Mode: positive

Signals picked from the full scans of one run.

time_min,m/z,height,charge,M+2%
0.14,113.960,5.1e1,-,-
0.14,186.949,2.3e1,-,-
0.18,118.941,2.5e1,-,-
0.18,143.953,2.3e1,-,-
0.22,145.928,3.2e1,-,-
0.26,186.959,2.5e1,-,-
0.30,145.929,3.1e1,-,-
0.30,145.923,2.2e1,-,-
0.37,143.952,2.1e1,-,-
0.39,128.948,3.8e1,-,-
0.47,117.929,3.0e1,-,-
0.47,186.953,2.8e1,-,-
0.47,145.929,2.7e1,-,-
0.55,128.950,3.7e1,-,-
0.56,130.963,4.0e1,-,-
0.56,117.937,3.2e1,-,-
0.57,117.933,2.2e1,-,-
0.58,158.957,7.0e1,-,-
0.58,143.958,2.2e1,-,-
0.63,145.925,2.6e1,-,-
0.70,496.899,8.5e1,-,-
0.70,116.982,4.3e1,-,-
0.70,132.996,4.3e1,-,-
0.70,955.768,2.5e1,-,-
0.70,127.022,2.4e1,-,-
0.70,811.823,1.9e1,-,-
0.71,498.893,8.5e1,-,-
0.71,584.876,7.7e1,-,-
0.71,441.866,7.5e1,-,-
0.71,702.776,7.4e1,-,-
0.71,870.808,6.5e1,-,-
0.71,497.895,6.5e1,-,-
0.71,726.846,5.9e1,1,-
0.71,481.840,5.7e1,-,-
0.71,241.996,4.7e1,-,-
0.71,115.986,4.7e1,-,-
0.71,753.846,4.3e1,-,-
0.71,417.867,3.8e1,-,-
0.71,152.036,3.7e1,-,-
0.71,117.944,3.7e1,-,-
0.71,725.841,3.5e1,-,-
0.71,446.814,3.2e1,-,-
0.71,222.905,3.2e1,-,-
0.71,813.818,2.9e1,-,-
0.71,927.789,2.3e1,-,-
0.71,839.818,2.3e1,-,-
0.71,1013.778,2.2e1,-,-
0.71,1100.759,2.2e1,-,-
0.72,755.824,8.8e1,1,-
0.72,411.916,8.8e1,-,-
0.72,296.934,8.6e1,-,-
0.72,528.868,7.8e1,-,-
0.72,754.841,7.6e1,-,-
0.72,556.848,7.5e1,-,-
0.72,674.811,7.2e1,-,-
0.72,452.887,7.2e1,-,-
0.72,110.306,6.6e1,-,-
0.72,583.878,6.3e1,-,-
0.72,100.024,5.8e1,-,-
0.72,298.933,5.6e1,-,-
0.72,443.868,4.9e1,-,-
0.72,301.891,4.8e1,-,-
0.72,297.937,4.2e1,-,-
0.72,185.955,4.0e1,-,-
0.72,872.789,3.8e1,-,-
0.72,840.822,3.7e1,-,-
0.72,271.946,3.7e1,-,-
0.72,482.846,3.4e1,-,-
0.72,704.781,3.2e1,-,-
0.72,500.882,3.1e1,-,-
0.72,130.017,2.8e1,-,-
0.72,1041.742,2.3e1,-,-
0.72,652.839,2.0e1,-,-
0.72,714.778,2.0e1,-,-
0.73,700.775,8.2e1,-,-
0.73,614.860,7.5e1,-,-
0.73,701.779,7.2e1,-,-
0.73,386.910,7.2e1,-,-
0.73,153.032,3.2e1,-,-
0.73,867.826,2.2e1,-,-
0.73,455.887,1.8e1,-,-
0.74,557.850,6.2e1,-,-
0.74,585.878,4.3e1,-,-
0.74,104.999,3.6e1,-,-
0.74,149.948,2.4e1,-,-
0.79,291.846,8.1e1,-,-
0.80,974.477,8.3e1,-,-
0.84,348.768,8.2e1,-,-
0.84,484.705,6.1e1,-,-
0.85,298.990,5.3e1,-,-
0.85,149.060,7.8e1,-,-
0.85,120.063,7.0e1,-,-
0.85,131.049,5.8e1,-,-
0.86,177.058,8.2e1,-,-
0.86,118.082,6.6e1,-,-
0.86,247.054,4.5e1,-,-
0.87,252.966,7.7e1,-,-
0.87,169.055,3.1e1,-,-
0.89,439.131,8.3e1,-,-
0.89,159.049,8.0e1,-,-
0.91,427.080,4.1e1,-,-
0.92,265.010,7.3e1,-,-
0.92,271.073,6.5e1,-,-
0.92,187.104,4.8e1,-,-
0.92,104.069,3.7e1,-,-
0.92,189.035,3.0e1,-,-
0.93,136.058,8.1e1,-,-
0.93,174.073,6.8e1,-,-
0.93,112.047,6.4e1,-,-
0.93,367.098,6.1e1,-,-
0.93,1049.285,5.1e1,-,-
0.93,231.092,4.2e1,-,-
0.93,820.724,3.7e1,-,-
0.93,120.061,3.6e1,-,-
0.93,1177.336,3.5e1,-,-
0.93,558.078,3.4e1,-,-
0.93,451.032,2.9e1,-,-
0.94,738.138,8.5e1,-,-
0.94,725.173,6.8e1,-,-
0.94,381.540,6.1e1,-,-
0.94,739.132,5.8e1,-,-
0.94,130.082,4.9e1,-,-
0.94,576.085,4.8e1,-,-
0.94,448.159,4.3e1,-,-
0.94,645.147,4.0e1,-,-
0.94,1067.288,3.7e1,-,-
0.94,225.015,3.1e1,-,-
0.95,462.180,6.0e1,-,-
0.95,837.113,4.4e1,-,-
0.95,1544.315,4.4e1,-,-
0.95,396.024,3.8e1,-,-
0.96,264.018,7.2e1,-,-
0.96,461.196,6.0e1,-,-
0.96,805.163,5.8e1,-,-
0.96,776.081,3.8e1,-,-
0.96,157.005,3.7e1,-,-
0.96,133.054,2.1e1,-,-
0.96,537.059,1.8e1,-,-
0.96,843.111,4.9e1,-,-
0.96,553.037,2.7e1,-,-
0.97,499.099,4.4e1,-,-
0.98,169.010,8.5e1,-,-
0.98,157.010,3.6e1,-,-
0.98,143.029,2.7e1,-,-
0.99,244.986,7.5e1,-,-
0.99,127.033,3.1e1,-,-
1.00,561.034,2.4e1,-,-
1.01,123.042,3.3e1,-,-
1.03,348.055,3.7e1,-,-
1.03,105.110,2.4e1,-,-
1.04,463.051,5.1e1,-,-
1.04,489.171,2.8e1,-,-
1.04,138.047,2.8e1,-,-
1.05,723.166,4.5e1,-,-
1.05,476.153,3.4e1,-,-
1.06,127.036,4.5e1,-,-
1.06,275.979,4.3e1,-,-
1.06,707.196,3.3e1,1,-
1.06,836.119,3.0e1,-,-
1.06,738.130,2.8e1,-,-
1.06,837.100,2.6e1,-,-
1.06,354.094,1.9e1,-,-
1.08,174.889,2.5e1,-,-
1.10,335.054,2.1e1,-,-
1.11,230.989,3.6e1,-,-
1.12,110.005,1.7e1,-,-
1.12,291.013,3.3e1,-,-
1.12,189.034,2.4e1,-,-
1.13,138.052,2.9e1,-,-
1.13,305.128,1.8e1,-,-
1.14,165.050,4.3e1,-,-
1.15,277.026,8.5e1,-,-
1.15,321.957,2.3e1,-,-
1.16,157.007,3.9e1,-,-
1.17,362.989,2.8e1,-,-
1.18,247.037,9.0e1,-,-
1.18,143.031,2.1e1,-,-
1.18,230.984,3.7e1,-,-
1.19,215.011,3.1e1,-,-
1.19,184.072,2.2e1,-,-
1.21,543.113,6.6e1,-,-
1.21,396.020,3.8e1,-,-
1.21,147.070,3.5e1,-,-
1.22,138.048,2.2e1,-,-
1.23,276.109,7.6e1,-,-
1.23,365.099,8.9e1,-,-
1.23,383.068,6.7e1,-,-
1.23,325.035,6.2e1,-,-
1.26,123.040,2.8e1,-,-
1.29,102.056,1.8e1,-,-
1.31,152.054,7.8e1,-,-
1.31,460.190,5.6e1,-,-
1.31,101.021,2.3e1,-,-
1.33,161.087,8.9e1,-,-
1.33,136.057,7.9e1,-,-
1.33,147.073,3.2e1,-,-
1.33,115.036,2.9e1,-,-
1.34,124.037,5.0e1,-,-
1.34,175.109,1.8e1,-,-
1.35,165.049,5.2e1,-,-
